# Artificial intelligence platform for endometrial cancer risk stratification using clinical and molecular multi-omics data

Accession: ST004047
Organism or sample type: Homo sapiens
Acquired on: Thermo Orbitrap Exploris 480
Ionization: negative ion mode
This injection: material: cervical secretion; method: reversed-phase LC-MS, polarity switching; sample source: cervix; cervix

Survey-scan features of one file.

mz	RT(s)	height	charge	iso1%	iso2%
511.400	566	1.1e6	-	-	-
102.938	566	1.0e6	-	-	-
491.374	566	8.7e5	-	-	-
806.497	566	7.8e5	-	-	-
409.236	567	2.1e6	-	-	-
355.158	567	1.5e6	-	-	-
813.547	567	1.2e6	-	-	-
351.221	567	1.2e6	-	-	-
537.488	568	2.3e6	-	-	-
370.242	568	2.3e6	-	-	-
200.859	568	2.0e6	-	-	-
493.390	568	1.7e6	-	-	-
559.470	568	1.3e6	-	-	-
535.400	568	1.2e6	-	-	-
1064.825	568	1.2e6	1	90	-
423.348	568	1.1e6	-	-	-
224.563	568	1.0e6	-	-	-
1048.830	568	1.0e6	-	-	-
136.892	568	2.3e6	-	-	-
160.974	568	2.1e6	-	-	-
797.533	568	1.5e6	1	63	-
70.313	568	1.4e6	-	-	-
810.528	568	1.3e6	1	62	-
465.358	568	8.4e5	-	-	-
79.957	568	7.5e5	-	-	-
158.893	569	2.4e6	-	-	-
289.194	569	2.3e6	-	-	-
724.528	569	1.5e6	-	-	-
207.878	569	9.3e5	-	-	-
592.465	569	9.0e5	-	-	-
585.304	569	8.5e5	-	-	-
341.207	569	6.7e5	-	-	-
769.555	569	5.7e5	-	-	-
327.254	570	2.1e6	-	-	-
287.249	570	2.0e6	-	-	-
238.077	570	1.9e6	-	-	-
812.544	570	1.8e6	-	-	-
807.503	570	8.5e5	-	-	-
827.555	570	7.4e5	-	-	-
363.251	570	6.5e5	-	-	-
329.259	570	6.3e5	-	-	-
433.332	570	5.8e5	-	-	-
175.889	570	4.9e5	-	-	-
271.228	570	4.7e5	-	-	-
473.364	570	2.9e6	1	37	-
164.895	570	2.6e6	-	-	-
545.421	570	1.3e6	-	-	-
786.529	570	1.2e6	1	45	-
384.258	570	9.4e5	-	-	-
340.286	570	9.1e5	-	-	-
769.502	570	8.7e5	-	-	-
477.289	570	8.5e5	-	-	-
497.167	570	8.4e5	-	-	-
773.517	570	3.5e5	-	-	-
275.168	570	3.5e5	-	-	-
171.103	570	3.3e5	-	-	-
631.163	570	3.2e5	-	-	-
435.290	571	2.9e6	1	23	-
816.575	571	2.4e6	-	-	-
449.364	571	2.0e6	1	38	-
358.260	571	9.8e5	-	-	-
843.594	571	8.3e5	-	-	-
761.580	571	7.0e5	-	-	-
895.579	571	4.8e5	-	-	-
499.379	571	4.6e5	-	-	-
277.217	571	3.9e5	-	-	-
177.860	571	3.9e5	-	-	-
855.586	572	2.7e6	1	56	20
462.264	572	1.1e6	-	-	-
365.281	572	1.1e6	-	-	-
449.267	572	9.5e5	-	-	-
141.017	572	8.5e5	-	-	-
423.326	572	7.8e5	-	-	-
821.556	572	6.4e5	-	-	-
242.221	572	5.5e5	-	-	-
157.123	572	5.3e5	-	-	-
794.532	572	5.0e5	-	-	-
790.566	572	4.4e5	-	-	-
218.934	572	4.4e5	-	-	-
74.025	572	4.2e5	-	-	-
213.186	572	4.0e5	-	-	-
230.932	572	3.3e5	-	-	-
203.878	572	3.1e5	-	-	-
583.325	572	3.0e5	-	-	-
132.920	572	3.0e5	-	-	-
650.138	572	2.8e5	-	-	-
217.936	572	2.6e5	-	-	-
573.452	572	2.3e6	1	46	-
376.253	572	1.8e6	1	22	-
567.463	572	1.0e6	1	34	-
736.528	572	8.4e5	-	-	-
828.564	572	7.1e5	-	-	-
363.185	572	6.8e5	-	-	-
847.570	572	5.7e5	-	-	-
87.009	572	5.5e5	-	-	-
354.301	572	5.2e5	-	-	-
585.331	572	4.6e5	-	-	-
818.542	572	4.6e5	-	-	-
305.249	572	4.4e5	-	-	-
576.471	572	4.4e5	-	-	-
